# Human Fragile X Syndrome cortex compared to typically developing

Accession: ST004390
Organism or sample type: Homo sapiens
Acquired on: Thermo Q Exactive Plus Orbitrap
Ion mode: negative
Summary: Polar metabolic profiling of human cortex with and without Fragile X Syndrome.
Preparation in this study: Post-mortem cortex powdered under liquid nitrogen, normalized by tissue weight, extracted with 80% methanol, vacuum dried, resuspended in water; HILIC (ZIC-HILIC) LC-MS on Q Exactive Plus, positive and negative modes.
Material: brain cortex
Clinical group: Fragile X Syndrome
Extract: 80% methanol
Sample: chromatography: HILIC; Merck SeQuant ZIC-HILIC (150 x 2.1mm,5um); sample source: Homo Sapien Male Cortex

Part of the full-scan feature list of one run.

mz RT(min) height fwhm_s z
130.050 8.46 5.2e5 4 -
271.004 8.47 7.4e5 18 -
175.024 8.49 7.5e7 16 1
115.002 8.49 3.7e6 18 1
358.047 8.49 1.1e6 11 -
300.040 8.49 1.0e6 11 1
249.022 8.49 3.3e5 16 -
359.043 8.49 4.5e6 11 1
351.057 8.49 5.1e5 9 -
176.044 8.53 7.0e5 6 -
112.039 8.53 4.4e5 6 -
88.039 8.56 3.0e6 6 -
93.033 8.56 1.3e6 10 -
76.969 8.56 9.0e5 10 -
104.034 8.61 5.2e5 6 -
94.979 8.63 2.4e6 24 -
350.073 8.63 8.6e5 11 1
341.109 8.63 7.6e5 18 1
431.091 8.63 6.9e5 20 1
176.044 8.65 2.1e6 7 -
112.039 8.65 1.4e6 7 -
174.028 8.65 3.5e5 9 -
104.034 8.68 9.2e5 6 -
307.080 8.68 5.9e5 21 -
78.958 8.70 8.0e5 14 -
174.029 8.70 7.4e5 13 -
306.077 8.72 5.7e6 21 -
174.032 8.72 1.7e6 11 -
182.058 8.72 5.1e5 25 -
88.039 8.75 7.2e6 8 -
112.050 8.75 1.9e6 6 -
174.060 8.75 4.1e5 4 -
174.055 8.77 4.8e5 16 -
78.958 8.79 8.8e5 10 -
174.064 8.79 7.8e5 7 -
215.051 8.79 4.3e5 20 -
174.021 8.79 3.5e5 21 -
128.034 8.82 1.1e7 25 1
102.055 8.82 8.9e6 25 1
89.023 8.82 8.1e6 20 -
147.048 8.82 3.4e6 24 1
176.044 8.82 3.2e6 10 -
174.032 8.82 2.1e6 20 -
96.968 8.82 7.3e5 27 -
146.051 8.82 3.6e5 7 -
114.018 8.84 6.8e6 24 -
115.002 8.84 3.2e6 6 -
112.039 8.84 2.3e6 14 1
175.037 8.84 1.3e6 27 -
93.033 8.84 1.3e6 7 -
157.122 8.84 8.9e5 48 -
74.023 8.84 8.8e5 13 -
174.040 8.87 3.2e8 27 1
146.045 8.87 5.9e7 24 -
130.050 8.87 2.4e7 25 1
214.048 8.87 7.7e6 21 -
156.029 8.87 4.0e6 27 1
168.027 8.87 5.5e5 28 -
104.034 8.89 1.3e6 14 -
343.076 8.89 3.5e5 21 -
88.039 8.91 9.1e6 10 1
174.046 8.91 1.7e6 18 -
148.049 8.91 5.3e5 23 -
121.028 8.91 3.6e5 50 -
74.023 8.94 1.0e6 6 -
174.114 8.94 6.3e5 18 -
371.071 8.94 6.3e5 23 -
174.056 8.94 4.0e5 7 -
115.022 8.94 3.1e5 24 -
173.964 8.96 4.0e5 11 -
146.050 8.96 3.2e5 7 -
174.032 8.98 1.5e6 10 -
93.033 8.98 1.3e6 6 -
174.051 8.98 7.3e5 16 -
174.087 8.98 4.8e5 17 -
131.081 9.01 1.0e6 20 -
174.064 9.01 8.3e5 8 -
76.969 9.03 6.6e5 4 -
174.056 9.03 3.7e5 4 -
239.115 9.08 6.0e6 18 1
426.023 9.10 9.8e5 23 1
329.060 9.10 3.3e5 16 -
132.029 9.13 2.8e7 23 1
171.006 9.13 2.8e6 21 -
93.033 9.13 1.4e6 55 -
157.122 9.15 8.5e5 20 -
76.969 9.15 8.5e5 9 -
78.958 9.15 5.2e5 6 -
186.040 9.15 4.1e5 17 -
89.023 9.17 6.6e6 7 -
287.050 9.18 5.5e5 11 1
112.039 9.20 1.7e6 17 -
474.147 9.20 5.2e5 13 1
273.038 9.20 1.6e6 18 -
606.075 9.22 4.4e5 23 1
190.017 9.22 3.9e5 22 -
121.028 9.22 3.4e5 6 -
274.105 9.22 3.3e5 22 1
230.114 9.27 3.2e5 16 1
89.023 9.29 7.3e6 12 -
76.969 9.29 9.4e5 20 -
117.018 9.32 5.7e6 20 1
94.979 9.32 2.4e6 19 -
78.958 9.32 1.0e6 6 -
147.029 9.34 2.5e6 19 1
73.028 9.34 7.0e5 12 -
129.018 9.37 8.5e5 20 1
233.078 9.39 5.7e5 19 1
229.083 9.39 3.5e5 13 1
89.023 9.41 7.7e6 6 -
94.979 9.41 2.3e6 6 -
116.070 9.41 8.8e5 9 -
258.038 9.41 7.0e5 17 1
87.007 9.41 4.2e5 10 -
120.011 9.41 3.1e5 9 -
260.089 9.42 3.9e5 13 -
96.968 9.44 2.4e6 6 -
191.019 9.46 6.6e5 23 1
168.990 9.46 4.4e5 26 -
239.016 9.47 1.9e6 15 1
78.958 9.49 6.2e6 10 -
94.979 9.49 2.1e6 49 -
229.012 9.49 5.5e5 14 1
140.011 9.54 5.7e6 20 -
96.968 9.61 3.8e7 13 -
78.958 9.61 1.9e7 4 -
237.989 9.61 7.5e5 15 -
112.050 9.63 2.3e6 35 -
88.039 9.63 5.9e5 12 -
89.023 9.66 7.7e6 13 -
121.028 9.66 3.4e5 53 -
143.107 9.66 3.2e5 172 -
292.924 9.68 1.3e6 24 -
78.958 9.71 2.5e7 12 1
158.924 9.71 1.7e6 23 -
98.973 9.71 3.2e5 23 -
194.946 9.73 1.6e7 23 1
176.935 9.73 1.5e7 23 1
414.846 9.75 3.8e6 13 1
512.823 9.75 1.3e6 13 1
216.928 9.75 5.0e5 32 -
96.968 9.78 3.7e7 13 -
76.969 9.80 6.5e5 6 -
134.016 9.80 6.2e5 9 -
221.060 9.83 2.2e6 24 1
116.070 9.83 8.0e5 7 -
314.906 9.83 4.1e5 23 -
445.053 9.87 4.1e5 18 1
78.958 9.92 1.7e7 10 -
89.023 9.92 6.5e6 6 -
334.880 9.92 9.4e5 26 1
238.977 9.92 3.1e5 13 -
505.989 9.93 5.5e5 23 -
133.013 9.95 1.8e7 23 1
115.002 9.95 2.3e6 22 -
161.045 9.95 1.1e6 7 -
311.169 9.95 4.0e5 19 1
333.059 9.97 3.9e6 14 1
254.913 9.97 1.9e6 8 -
289.033 9.97 1.5e6 11 1
116.070 9.97 6.4e5 9 -
325.184 9.97 3.8e5 17 1
369.977 9.97 3.2e5 6 1
314.880 9.97 3.2e5 6 -
236.902 9.97 1.8e6 7 -
565.048 9.97 8.9e5 9 1
106.040 9.99 8.7e5 9 -
107.035 9.99 3.7e5 7 -
272.000 10.02 3.7e6 11 1
112.050 10.02 1.5e6 4 -
395.064 10.02 5.8e5 9 -
321.063 10.02 2.8e6 10 1
320.067 10.02 7.4e5 10 -
285.019 10.02 6.1e5 9 1
174.946 10.04 2.7e6 11 -
135.029 10.04 2.4e6 30 1
76.969 10.04 6.9e5 19 -
102.055 10.04 6.7e5 11 1
234.913 10.04 5.3e5 10 -
96.968 10.06 1.2e7 6 -
277.033 10.06 3.4e6 10 1
203.067 10.06 1.9e6 11 1
87.007 10.06 5.6e5 20 -
179.055 10.09 2.0e7 17 1
367.105 10.11 5.2e6 9 1
78.958 10.11 4.8e6 6 -
161.045 10.11 1.8e6 14 -
366.109 10.12 1.3e6 9 -
306.077 10.12 5.5e5 15 -
146.045 10.14 1.5e6 17 1
359.120 10.14 1.2e6 11 1
132.029 10.14 1.2e6 14 1
154.061 10.14 5.6e5 11 1
283.030 10.14 5.2e5 11 -
145.061 10.14 4.2e5 11 -
361.007 10.14 4.1e5 11 -
189.051 10.16 4.0e6 13 1
112.050 10.16 1.5e6 6 -
128.034 10.16 1.3e6 34 1
102.055 10.16 7.0e5 22 -
88.039 10.16 6.7e5 53 -
174.040 10.16 6.4e5 23 1
306.113 10.16 3.7e5 14 1
285.073 10.21 1.4e7 27 1
76.969 10.21 7.2e5 4 -
96.008 10.21 3.3e5 6 -
303.083 10.21 2.1e7 27 -
89.023 10.25 6.3e6 13 -
362.051 10.25 6.8e5 19 1
304.087 10.28 2.5e6 27 1
425.081 10.28 3.4e6 22 1
76.969 10.33 7.5e5 9 -
116.070 10.33 6.1e5 10 -
89.023 10.35 5.9e6 7 -
401.060 10.35 1.3e6 16 1
96.008 10.35 3.4e5 13 -
607.175 10.37 5.4e5 12 1
184.985 10.42 1.8e6 36 1
489.077 10.42 1.2e6 12 1
116.070 10.42 5.2e5 4 -
89.023 10.45 5.7e6 9 -
205.035 10.45 1.6e6 30 1
94.979 10.47 2.1e6 14 -
275.089 10.49 1.0e6 27 1
116.070 10.52 4.8e5 6 -
89.023 10.57 4.9e6 6 -
289.068 10.57 9.8e5 14 1
271.057 10.57 7.6e5 14 1
133.013 10.57 5.1e5 16 -
242.067 10.57 3.9e5 13 -
260.078 10.57 6.1e5 16 -
116.071 10.59 5.5e5 10 -
106.040 10.64 4.9e5 9 1
259.022 10.66 1.5e6 42 -
89.023 10.69 5.2e6 9 -
236.023 10.78 9.8e5 17 1
611.145 10.78 8.5e5 19 -
116.070 10.78 6.7e5 9 -
102.055 10.78 6.1e5 26 -
166.974 10.83 6.1e5 20 -
133.013 10.86 5.5e5 6 -
243.062 10.88 6.2e5 19 -
261.073 10.91 1.3e6 19 -
89.023 10.93 5.3e6 7 1
133.013 10.95 5.6e5 6 -
96.959 10.98 1.6e6 7 -
247.057 10.98 1.2e6 18 1
229.046 10.98 9.0e5 19 1
133.013 11.00 6.5e5 13 -
96.968 11.03 9.5e5 10 -
442.017 11.08 7.3e5 20 1
106.040 11.08 4.6e5 26 1
96.959 11.10 4.0e6 4 -
89.023 11.15 5.0e6 9 -
88.039 11.15 4.6e5 32 -
111.008 11.17 9.6e5 20 -
116.071 11.17 4.6e5 23 -
174.937 11.17 3.4e5 18 -
121.028 11.17 3.1e5 70 -
191.019 11.20 7.4e6 20 1
96.959 11.20 4.8e6 7 -
138.970 11.22 8.3e5 19 -
94.979 11.27 2.3e6 57 -
205.035 11.30 9.1e5 19 1
102.055 11.34 5.0e5 103 -
131.081 11.39 7.9e5 6 -
78.958 11.39 6.3e5 15 -
112.050 11.42 1.7e6 319 -
130.086 11.42 1.3e6 39 -
89.023 11.44 5.1e6 9 -
94.979 11.49 2.2e6 10 -
172.957 11.49 8.5e5 19 -
106.040 11.49 4.8e5 10 1
88.039 11.51 4.4e5 19 -
131.081 11.56 1.9e6 10 -
89.023 11.61 5.2e6 10 -
78.958 11.61 5.7e5 6 -
116.071 11.66 5.2e5 33 -
94.979 11.73 2.2e6 15 -
78.958 11.81 5.4e5 9 -
89.023 11.83 5.3e6 15 -
78.958 11.90 5.2e5 6 -
116.071 11.93 4.0e5 18 -
94.979 11.95 2.2e6 9 -
89.023 11.97 4.4e6 6 -
129.018 12.00 3.6e5 13 -
89.023 12.02 4.2e6 6 -
237.007 12.02 5.8e5 16 1
130.086 12.15 7.7e5 6 -
89.023 12.17 3.9e6 7 -
106.040 12.17 5.4e5 9 -
94.979 12.22 2.2e6 10 -
78.958 12.22 4.5e5 10 -
130.086 12.24 9.2e5 15 -
116.071 12.24 3.6e5 9 -
172.957 12.27 1.1e6 42 -
106.040 12.34 5.1e5 13 -
89.023 12.41 4.4e6 6 -
96.968 12.49 4.6e5 6 -
78.958 12.51 3.5e5 13 -
230.151 12.53 1.6e6 23 1
320.062 12.61 4.4e6 15 1
302.052 12.61 3.2e6 15 1
240.051 12.61 9.5e5 15 1
342.044 12.61 4.9e5 17 1
145.097 12.65 5.8e6 22 1
116.071 12.70 3.6e5 6 -
89.023 12.73 4.3e6 7 -
94.979 12.73 2.3e6 31 -
130.086 12.73 9.6e5 25 -
319.064 12.73 5.4e5 23 -
96.968 12.78 3.9e5 10 -
116.071 12.78 3.4e5 4 -
78.958 12.78 3.4e5 17 -
313.186 12.80 3.4e5 26 1
76.969 12.85 8.8e5 112 -
89.023 12.87 3.8e6 4 -
89.023 12.92 4.0e6 7 -
106.040 12.92 8.3e5 9 1
107.035 12.92 4.1e5 6 -
116.071 12.99 3.5e5 10 -
94.979 13.04 2.4e6 23 -
131.082 13.07 1.3e6 9 -
130.086 13.07 9.0e5 30 -
88.039 13.07 3.7e5 65 -
89.023 13.09 4.3e6 12 -
102.055 13.09 4.2e5 22 -
106.040 13.14 7.3e5 6 -
107.035 13.14 3.5e5 14 -
369.198 13.22 4.8e5 17 1
173.104 13.24 6.0e6 25 1
195.086 13.24 4.4e5 30 1
131.081 13.26 2.0e6 16 1
106.040 13.26 9.2e5 7 1
172.957 13.28 2.3e6 169 -
154.946 13.31 1.2e6 131 -
89.023 13.33 4.0e6 9 -
116.071 13.33 3.7e5 10 -
102.055 13.36 4.1e5 13 -
258.157 13.36 3.3e5 26 -
232.925 13.43 4.0e5 124 -
116.071 13.45 3.6e5 7 -
102.055 13.57 4.0e5 4 -
166.053 13.62 3.4e5 10 -
106.040 13.70 1.3e6 6 1
107.035 13.70 5.2e5 13 -
109.039 13.70 3.5e5 10 -
106.040 13.77 7.1e5 7 -
89.023 13.79 4.0e6 6 -
166.053 13.79 3.5e5 7 -
116.071 13.79 3.1e5 9 -
112.936 14.01 3.9e5 18 -
89.023 14.04 3.7e6 6 -
89.023 14.09 4.1e6 9 -
94.979 14.09 2.3e6 6 -
106.040 14.28 8.5e5 13 -
102.055 14.35 4.4e5 54 1
116.071 14.35 3.6e5 16 1
166.053 14.40 3.6e5 26 -
94.979 14.45 2.2e6 26 -
89.023 14.55 4.0e6 9 -
94.979 14.67 2.1e6 6 -
102.055 14.67 4.0e5 7 -
106.040 14.74 6.2e5 12 1
89.023 14.79 3.9e6 9 -
94.979 14.82 2.1e6 12 -
89.023 14.94 3.9e6 9 -
106.040 14.96 5.9e5 4 -
116.071 14.96 3.3e5 10 -
166.053 14.99 3.9e5 22 -
106.040 15.06 6.2e5 7 -
116.070 15.08 3.2e5 9 -
102.055 15.11 4.1e5 19 -
89.023 15.35 3.7e6 15 -
106.040 15.38 1.4e6 15 -
89.023 15.47 3.8e6 15 -
102.055 15.50 3.4e5 9 -
106.040 15.60 1.8e6 7 -
109.040 15.60 4.5e5 32 -
132.056 15.60 4.3e5 19 -
102.055 15.69 3.2e5 10 -
94.979 15.77 2.0e6 10 -
166.053 15.77 3.8e5 38 -
106.040 15.79 1.4e6 12 1
107.035 15.79 6.5e5 31 1
102.055 15.86 3.6e5 13 -
94.979 15.94 2.0e6 20 -
106.040 16.03 9.3e5 16 -
102.055 16.08 3.6e5 13 1
89.023 16.11 3.6e6 10 -
130.086 16.11 7.2e5 28 -
166.053 16.23 3.7e5 32 -
89.023 16.25 3.6e6 16 -
106.040 16.40 7.5e5 7 -
